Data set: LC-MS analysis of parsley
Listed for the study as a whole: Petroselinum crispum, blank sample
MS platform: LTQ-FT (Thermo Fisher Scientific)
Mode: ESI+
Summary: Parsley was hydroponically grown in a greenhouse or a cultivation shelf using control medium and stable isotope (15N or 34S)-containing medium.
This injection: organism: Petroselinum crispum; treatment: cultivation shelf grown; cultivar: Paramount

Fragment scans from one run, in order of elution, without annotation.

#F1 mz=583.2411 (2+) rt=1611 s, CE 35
mz = np.array([270.9563,359.1371,360.2683,361.3240,407.3212,409.1618,421.2043,454.8446,467.5082,493.1905,498.2532,546.0790,564.7623,565.4545])
abundance = np.array([33,35,29,46,60,44,56,53,36,32,32,34,81,100])

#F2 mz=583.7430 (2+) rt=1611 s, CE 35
mz = np.array([360.9328,361.8862,421.2616,422.2739,461.9919,471.8719,472.5750,499.1556,548.1395,551.4965,565.4329,575.0301,704.1699,764.2935])
abundance = np.array([75,13,11,11,16,100,13,19,15,13,23,11,13,15])

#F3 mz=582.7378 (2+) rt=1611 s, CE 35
mz = np.array([334.0087,359.1258,361.0101,400.4313,407.2728,420.3514,435.0583,488.5803,538.4131,564.4012,565.4449,570.7056,573.2086,574.5494])
abundance = np.array([74,67,44,47,42,68,49,97,67,100,43,39,40,42])

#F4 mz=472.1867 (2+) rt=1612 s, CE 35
mz = np.array([250.0466,360.9764,499.1269])
abundance = np.array([5,100,8])

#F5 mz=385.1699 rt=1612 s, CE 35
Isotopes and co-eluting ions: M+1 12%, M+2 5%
mz = np.array([144.9720,162.8531,213.2253,221.9544,223.0306,242.0942,270.0215,274.1255,323.2091,325.0133,355.0101,357.2533,362.8479,367.2029])
abundance = np.array([7,18,23,7,28,9,12,56,12,37,7,12,11,100])

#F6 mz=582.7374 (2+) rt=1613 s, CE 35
mz = np.array([334.1330,358.9112,360.1832,394.1650,409.3667,417.1266,420.1750,438.1340,463.5458,483.3953,486.8352,564.3433,565.2818,959.9208])
abundance = np.array([61,36,100,30,62,31,51,29,32,33,28,92,37,28])

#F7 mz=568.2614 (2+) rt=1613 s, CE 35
mz = np.array([245.1831,256.3036,358.1827,394.2410,395.1230,411.1055,437.8089,455.2314,527.9626,544.7134,550.1973,667.0979,703.4875,706.6849])
abundance = np.array([10,7,37,8,7,6,8,9,14,10,100,7,11,8])

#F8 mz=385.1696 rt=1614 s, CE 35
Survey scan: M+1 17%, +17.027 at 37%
mz = np.array([163.0725,213.1455,223.1829,242.2538,250.1266,253.1698,269.8776,274.1379,310.2014,325.0537,339.2783,349.1821,355.2109,367.1928])
abundance = np.array([7,18,21,9,7,7,7,57,9,34,7,11,8,100])

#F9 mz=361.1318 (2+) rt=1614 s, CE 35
mz = np.array([144.8793,162.9495,198.9998,219.9910,222.9851,249.9091,271.1215,295.0866,301.1407,309.9365,325.1378,330.9077,439.0609,499.2057])
abundance = np.array([9,21,12,13,13,100,10,6,5,13,6,32,31,70])

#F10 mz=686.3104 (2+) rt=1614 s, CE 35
mz = np.array([340.1863,442.1694,447.8125,462.7514,549.3172,555.5010,557.2006,641.6681,642.5991,650.4944,653.5940,668.5008,678.1859,721.5408])
abundance = np.array([28,17,34,19,24,25,17,64,48,82,48,100,19,22])

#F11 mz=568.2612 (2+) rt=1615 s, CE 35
mz = np.array([358.2229,406.2173,438.0061,455.3336,490.2474,528.1783,535.8640,550.1306,556.9022,559.6179,706.1370,706.9854,736.6649,755.7654])
abundance = np.array([47,12,9,13,10,13,12,100,7,20,31,16,8,16])

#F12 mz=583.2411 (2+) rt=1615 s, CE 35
mz = np.array([250.6926,318.2766,361.4631,362.1738,421.0580,422.1423,455.1639,472.7679,473.6708,495.1987,518.0688,565.5496,566.4302,721.0958])
abundance = np.array([36,34,100,69,36,54,37,44,38,42,49,53,65,68])

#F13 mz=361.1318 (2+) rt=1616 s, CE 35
mz = np.array([145.0009,163.0256,199.0409,219.8985,222.9636,249.9339,271.1640,295.0485,309.9995,315.2352,325.1703,330.9456,439.0084,499.1117])
abundance = np.array([10,16,10,12,14,100,15,7,15,6,7,28,29,67])

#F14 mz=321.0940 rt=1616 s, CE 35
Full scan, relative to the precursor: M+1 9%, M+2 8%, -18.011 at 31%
mz = np.array([236.1389])
abundance = np.array([100])

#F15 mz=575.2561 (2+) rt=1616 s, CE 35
mz = np.array([337.1579,399.1924,400.2015,460.6180,464.3448,510.2873,515.8047,522.7739,547.5714,555.4899,556.9036,557.6202,558.3776,562.1769])
abundance = np.array([13,100,26,9,11,10,9,8,11,15,14,13,11,13])

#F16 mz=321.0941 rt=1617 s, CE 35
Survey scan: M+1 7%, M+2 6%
mz = np.array([236.1555])
abundance = np.array([100])

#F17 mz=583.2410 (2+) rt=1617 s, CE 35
mz = np.array([308.2362,341.4739,361.0239,362.1314,421.9991,434.1321,436.9095,455.1730,468.2799,480.4685,484.4018,501.6895,566.1010,566.8793])
abundance = np.array([42,33,25,56,29,30,32,100,26,28,32,27,77,27])

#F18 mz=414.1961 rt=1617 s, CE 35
mz = np.array([136.0366,199.0866,216.9703,228.9517,246.8848,252.1068,264.7772,294.9212,361.1451,368.0607,378.9066,395.4171,396.4259,397.0799])
abundance = np.array([16,100,73,22,13,11,27,41,10,11,28,14,82,37])

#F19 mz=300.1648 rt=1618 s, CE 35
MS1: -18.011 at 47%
mz = np.array([102.9856,121.0437,137.9772,246.2039,286.0763])
abundance = np.array([5,100,11,5,17])

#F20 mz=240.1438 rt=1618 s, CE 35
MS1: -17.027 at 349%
mz = np.array([110.0181,194.1260,222.0746,223.0449])
abundance = np.array([6,18,100,38])

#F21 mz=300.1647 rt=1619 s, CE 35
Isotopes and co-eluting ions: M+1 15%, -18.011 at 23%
mz = np.array([103.0288,120.9379,138.0836,246.1234,282.7039,286.1238])
abundance = np.array([5,100,11,4,54,13])

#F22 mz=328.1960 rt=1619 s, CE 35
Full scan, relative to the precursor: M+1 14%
mz = np.array([102.9713,121.0245,165.9153,282.9847,310.1072])
abundance = np.array([7,100,4,5,11])

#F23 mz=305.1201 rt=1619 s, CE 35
mz = np.array([143.0845,175.1194,185.0766,203.0638,259.2552,286.2455,287.1946])
abundance = np.array([100,4,16,19,11,14,16])

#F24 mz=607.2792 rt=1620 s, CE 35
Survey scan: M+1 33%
mz = np.array([249.1298,367.0212,384.9016,419.7791,438.1132,439.1989,444.9801,474.8011,478.2921,532.3926,547.4503,562.9067,588.9616,590.3442])
abundance = np.array([35,67,100,31,37,35,34,43,31,46,48,34,96,38])

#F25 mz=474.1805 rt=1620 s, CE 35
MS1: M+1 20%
mz = np.array([231.0191,248.9848,357.1319,361.3499,362.3067,363.1753,374.2592,374.9909,392.8397,403.0769,410.3425,411.0120,456.2172])
abundance = np.array([15,16,6,5,18,6,5,23,66,6,37,100,8])

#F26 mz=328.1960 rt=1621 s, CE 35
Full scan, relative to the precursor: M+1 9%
mz = np.array([103.0086,120.9460,282.3281,282.9724,310.3471])
abundance = np.array([6,100,4,5,6])

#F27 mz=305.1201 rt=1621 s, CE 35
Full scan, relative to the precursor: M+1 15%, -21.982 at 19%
mz = np.array([143.0752,165.1475,184.9748,203.0865,285.9448,287.0719])
abundance = np.array([100,4,16,24,8,19])

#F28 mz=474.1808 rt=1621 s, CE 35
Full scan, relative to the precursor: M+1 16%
mz = np.array([230.9586,248.9163,362.4111,375.0098,392.3273,392.9830,410.7646,456.2745])
abundance = np.array([8,14,6,18,7,36,100,6])

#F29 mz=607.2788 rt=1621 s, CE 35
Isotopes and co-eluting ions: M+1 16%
mz = np.array([308.0989,385.0436,409.2211,438.3028,445.4399,474.5410,478.2207,487.2196,532.2078,562.7056,583.7184,588.5367,589.3870,595.2347])
abundance = np.array([28,27,21,24,24,22,33,26,23,21,25,83,100,37])

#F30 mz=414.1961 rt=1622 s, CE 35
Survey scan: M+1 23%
mz = np.array([132.0509,153.0006,199.0474,216.9452,229.0230,251.9623,258.8127,264.2420,264.8477,293.2160,294.2910,294.9493,378.7854,395.3311])
abundance = np.array([25,11,100,50,33,13,20,17,18,11,11,51,11,18])
